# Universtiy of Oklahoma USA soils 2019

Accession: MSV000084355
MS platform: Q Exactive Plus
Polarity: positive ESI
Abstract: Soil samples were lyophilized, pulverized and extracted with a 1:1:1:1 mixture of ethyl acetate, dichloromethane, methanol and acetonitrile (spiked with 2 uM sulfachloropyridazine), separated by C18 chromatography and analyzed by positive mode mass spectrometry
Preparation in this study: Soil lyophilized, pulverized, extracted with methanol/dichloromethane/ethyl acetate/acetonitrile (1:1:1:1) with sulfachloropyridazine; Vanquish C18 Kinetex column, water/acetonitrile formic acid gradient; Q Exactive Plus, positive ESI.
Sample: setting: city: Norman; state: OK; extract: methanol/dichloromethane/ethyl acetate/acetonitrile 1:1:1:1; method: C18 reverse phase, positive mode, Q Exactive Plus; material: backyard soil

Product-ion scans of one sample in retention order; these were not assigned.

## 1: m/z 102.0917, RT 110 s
[56.9655 <100>, 70.0131 <15>, 79.0183 <58>, 88.0235 <26>]

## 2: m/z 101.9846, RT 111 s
[56.9655 <100>, 70.0131 <15>, 79.0183 <50>, 88.0235 <22>]

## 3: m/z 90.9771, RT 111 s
[56.9655 <100>, 79.0184 <15>, 88.0235 <7>]

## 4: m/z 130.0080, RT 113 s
[74.0242 <5>, 78.9975 <19>, 84.0448 <18>, 88.9530 <26>, 97.0079 <100>, 106.9634 <5>, 120.0237 <25>, 130.0078 <4>]

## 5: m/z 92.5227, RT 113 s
[59.9617 <4>, 60.9583 <100>, 81.0147 <15>, 90.0199 <10>]

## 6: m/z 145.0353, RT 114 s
[60.9871 <4>, 78.9975 <6>, 84.9601 <12>, 97.0079 <10>, 122.0193 <100>]

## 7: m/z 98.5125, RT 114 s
[56.9655 <100>, 87.0044 <24>]

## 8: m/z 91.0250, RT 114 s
[56.9655 <100>, 79.0184 <15>, 88.0236 <8>]

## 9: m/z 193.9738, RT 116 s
[58.0658 <25>, 107.0493 <17>, 135.0439 <100>]

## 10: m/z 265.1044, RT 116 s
[50.9706 <5>, 57.0707 <10>, 84.9602 <13>, 164.8818 <6>, 168.1503 <7>, 185.0289 <6>, 194.9422 <9>, 221.9246 <8>, 232.9332 <7>, 236.9498 <8>, 241.9188 <11>, 246.9355 <10>, 265.1040 <100>]

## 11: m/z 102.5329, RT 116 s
[56.9654 <100>, 70.0131 <9>, 79.0183 <44>, 88.0235 <21>]

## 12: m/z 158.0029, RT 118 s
[78.9975 <23>, 97.0079 <63>, 98.9756 <6>, 106.9921 <59>, 116.9860 <7>, 125.0025 <100>, 134.9964 <4>]

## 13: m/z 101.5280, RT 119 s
[56.9655 <100>, 70.0131 <19>, 79.0183 <61>, 88.0235 <20>]

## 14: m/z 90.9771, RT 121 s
[56.9655 <100>, 79.0183 <16>, 88.0236 <8>]

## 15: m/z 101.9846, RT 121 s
[56.9655 <100>, 70.0131 <14>, 79.0184 <54>, 88.0235 <26>]

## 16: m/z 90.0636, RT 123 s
[56.9655 <100>, 70.0132 <5>, 72.0813 <5>, 79.0183 <15>, 88.0235 <6>]

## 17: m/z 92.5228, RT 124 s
[56.9655 <4>, 60.9583 <100>, 81.0147 <16>, 90.0198 <8>]

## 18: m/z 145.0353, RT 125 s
[60.9872 <4>, 78.9975 <6>, 84.9601 <11>, 97.0079 <10>, 122.0193 <100>]

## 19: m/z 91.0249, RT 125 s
[56.9655 <100>, 70.0130 <4>, 79.0184 <12>, 88.0237 <6>]

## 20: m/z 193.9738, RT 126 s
[58.0658 <24>, 107.0493 <18>, 135.0440 <100>]

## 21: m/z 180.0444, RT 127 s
[56.9655 <24>, 97.9916 <6>, 156.9741 <13>, 174.9847 <100>]

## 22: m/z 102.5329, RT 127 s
[56.9655 <100>, 70.0132 <10>, 79.0184 <45>, 88.0235 <20>]

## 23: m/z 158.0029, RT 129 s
[78.9975 <22>, 97.0079 <65>, 106.9921 <56>, 125.0025 <100>]

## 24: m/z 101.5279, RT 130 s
[56.9654 <100>, 70.0131 <19>, 79.0183 <61>, 88.0235 <19>]

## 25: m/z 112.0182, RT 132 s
[56.9655 <41>, 61.0402 <13>, 68.0080 <19>, 70.0656 <4>, 70.9423 <17>, 77.0133 <61>, 84.0813 <9>, 86.0185 <27>, 89.0023 <100>, 98.0076 <68>]

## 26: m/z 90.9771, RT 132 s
[56.9655 <100>, 79.0184 <13>, 88.0235 <7>]

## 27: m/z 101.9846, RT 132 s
[56.9655 <100>, 70.0131 <12>, 79.0183 <59>, 88.0235 <25>]

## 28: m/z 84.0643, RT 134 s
[56.0502 <100>, 60.9583 <10>, 72.0283 <14>]

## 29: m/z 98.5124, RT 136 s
[56.9655 <100>, 87.0044 <16>]

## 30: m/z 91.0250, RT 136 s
[56.9655 <100>, 79.0183 <17>, 88.0235 <10>]

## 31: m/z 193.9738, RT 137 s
[58.0658 <24>, 107.0493 <18>, 135.0439 <100>]

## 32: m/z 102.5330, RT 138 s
[56.9655 <100>, 70.0131 <12>, 79.0183 <51>, 88.0235 <23>]

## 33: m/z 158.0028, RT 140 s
[78.9975 <22>, 97.0079 <64>, 106.9921 <58>, 125.0024 <100>, 148.0182 <4>]

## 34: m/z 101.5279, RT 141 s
[56.9654 <100>, 70.0131 <20>, 79.0183 <58>, 88.0235 <17>]

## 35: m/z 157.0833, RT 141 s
[53.9398 <7>, 56.9655 <100>, 74.9316 <5>, 74.9380 <15>, 84.9600 <4>, 92.9482 <5>, 97.9916 <20>, 115.9641 <25>, 116.0020 <9>, 126.9554 <6>, 133.9741 <6>, 157.0841 <7>]

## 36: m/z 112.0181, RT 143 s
[56.9654 <31>, 61.0404 <13>, 68.0080 <18>, 70.9424 <10>, 77.0133 <62>, 84.0810 <7>, 86.0185 <20>, 88.9526 <4>, 89.0022 <100>, 98.0075 <53>]

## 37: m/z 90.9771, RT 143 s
[56.9655 <100>, 79.0183 <16>, 88.0235 <6>]

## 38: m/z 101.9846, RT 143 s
[56.9654 <100>, 70.0130 <15>, 79.0183 <55>, 88.0235 <27>]

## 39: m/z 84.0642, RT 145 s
[56.0501 <100>, 60.9582 <9>, 72.0283 <10>]

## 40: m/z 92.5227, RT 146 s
[60.9583 <100>, 81.0146 <17>, 90.0201 <8>]

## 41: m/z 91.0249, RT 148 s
[56.9654 <100>, 79.0184 <17>, 88.0236 <7>]

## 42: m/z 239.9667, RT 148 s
[56.9655 <4>, 71.0578 <5>, 84.9601 <100>, 102.9707 <11>, 188.9736 <6>, 193.9472 <4>, 196.9335 <10>, 204.9321 <10>, 205.9389 <19>, 213.9365 <11>, 214.9441 <12>, 216.9485 <20>, 216.9671 <12>, 234.9612 <21>]

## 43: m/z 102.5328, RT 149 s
[56.9655 <100>, 70.0131 <12>, 79.0183 <50>, 88.0235 <26>]

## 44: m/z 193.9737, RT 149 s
[58.0658 <27>, 107.0492 <18>, 135.0439 <100>]

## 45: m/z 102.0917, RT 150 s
[56.9655 <100>, 70.0131 <16>, 79.0183 <53>, 88.0235 <25>]

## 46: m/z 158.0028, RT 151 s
[78.9975 <22>, 97.0079 <63>, 106.9921 <59>, 125.0024 <100>, 130.0078 <5>, 148.0183 <4>]

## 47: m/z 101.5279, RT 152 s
[56.9654 <100>, 70.0131 <20>, 79.0183 <60>, 88.0235 <17>]

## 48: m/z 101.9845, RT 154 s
[56.9655 <100>, 70.0131 <17>, 79.0183 <57>, 88.0235 <29>]

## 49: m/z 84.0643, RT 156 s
[56.0502 <100>, 60.9583 <7>, 72.0284 <10>]

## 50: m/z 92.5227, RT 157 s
[60.9583 <100>, 81.0146 <14>, 90.0200 <8>]

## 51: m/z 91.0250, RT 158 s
[56.9655 <100>, 79.0182 <12>, 88.0235 <11>]

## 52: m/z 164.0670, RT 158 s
[80.9456 <8>, 81.9454 <9>, 82.0142 <19>, 84.9601 <8>, 100.0246 <100>, 116.9662 <14>, 117.9661 <19>, 118.0351 <26>, 118.0651 <8>, 123.0404 <10>, 139.9822 <12>, 140.0296 <8>, 140.9819 <37>, 141.0247 <75>, 164.0698 <5>]

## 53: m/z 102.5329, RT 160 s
[56.9655 <100>, 70.0130 <12>, 79.0183 <44>, 88.0235 <21>]

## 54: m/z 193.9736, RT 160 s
[58.0658 <26>, 107.0493 <17>, 135.0440 <100>]

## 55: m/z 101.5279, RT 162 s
[56.9654 <100>, 70.0130 <21>, 79.0183 <58>, 88.0234 <16>]

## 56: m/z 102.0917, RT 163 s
[56.9655 <100>, 70.0131 <13>, 79.0183 <51>, 88.0235 <24>]

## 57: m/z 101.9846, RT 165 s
[56.9655 <100>, 70.0131 <15>, 79.0183 <55>, 88.0235 <23>]

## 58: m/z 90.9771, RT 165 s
[56.9654 <100>, 79.0184 <11>, 88.0236 <8>]

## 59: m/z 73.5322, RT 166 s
[56.0501 <100>, 57.0342 <37>, 57.0706 <5>, 71.0296 <22>]

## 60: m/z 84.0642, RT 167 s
[56.0502 <100>, 60.9583 <7>]

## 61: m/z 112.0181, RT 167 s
[56.9655 <51>, 61.0404 <16>, 68.0080 <30>, 68.0499 <5>, 70.9422 <13>, 77.0133 <100>, 79.9969 <4>, 84.0814 <13>, 86.0184 <27>, 89.0023 <97>, 98.0076 <76>, 100.0289 <5>]

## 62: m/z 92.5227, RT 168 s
[60.9583 <100>, 81.0148 <6>, 90.0199 <11>]

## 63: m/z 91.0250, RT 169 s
[56.9654 <100>, 79.0184 <12>]

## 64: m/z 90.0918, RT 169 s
[56.9655 <100>, 72.0814 <26>, 79.0184 <12>, 88.0234 <12>, 90.0919 <10>]

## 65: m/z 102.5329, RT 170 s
[56.9655 <100>, 70.0131 <12>, 79.0183 <45>, 88.0235 <23>]

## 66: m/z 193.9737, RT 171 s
[58.0658 <25>, 107.0493 <18>, 135.0440 <100>]

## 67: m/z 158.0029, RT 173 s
[78.9975 <23>, 97.0079 <65>, 106.9922 <58>, 120.0237 <4>, 125.0025 <100>, 130.0080 <6>, 148.0184 <6>]

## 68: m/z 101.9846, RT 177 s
[56.9655 <100>, 70.0131 <13>, 79.0184 <52>, 88.0235 <28>]

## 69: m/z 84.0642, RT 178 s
[56.0502 <100>]

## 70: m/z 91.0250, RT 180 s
[56.9655 <100>, 79.0184 <15>, 88.0235 <7>]

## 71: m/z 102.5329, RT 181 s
[56.9655 <100>, 70.0131 <11>, 79.0183 <49>, 88.0235 <21>]

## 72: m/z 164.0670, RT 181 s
[81.9451 <6>, 82.0143 <18>, 100.0246 <100>, 116.9661 <10>, 117.9661 <9>, 118.0350 <22>, 118.0649 <7>, 123.0404 <7>, 139.9819 <9>, 140.9819 <24>, 141.0247 <51>, 164.0698 <6>]

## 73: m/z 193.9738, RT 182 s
[58.0658 <26>, 107.0493 <16>, 135.0439 <100>]

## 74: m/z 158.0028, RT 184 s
[78.9975 <23>, 97.0079 <67>, 106.9921 <57>, 125.0025 <100>, 130.0080 <6>, 148.0183 <7>]
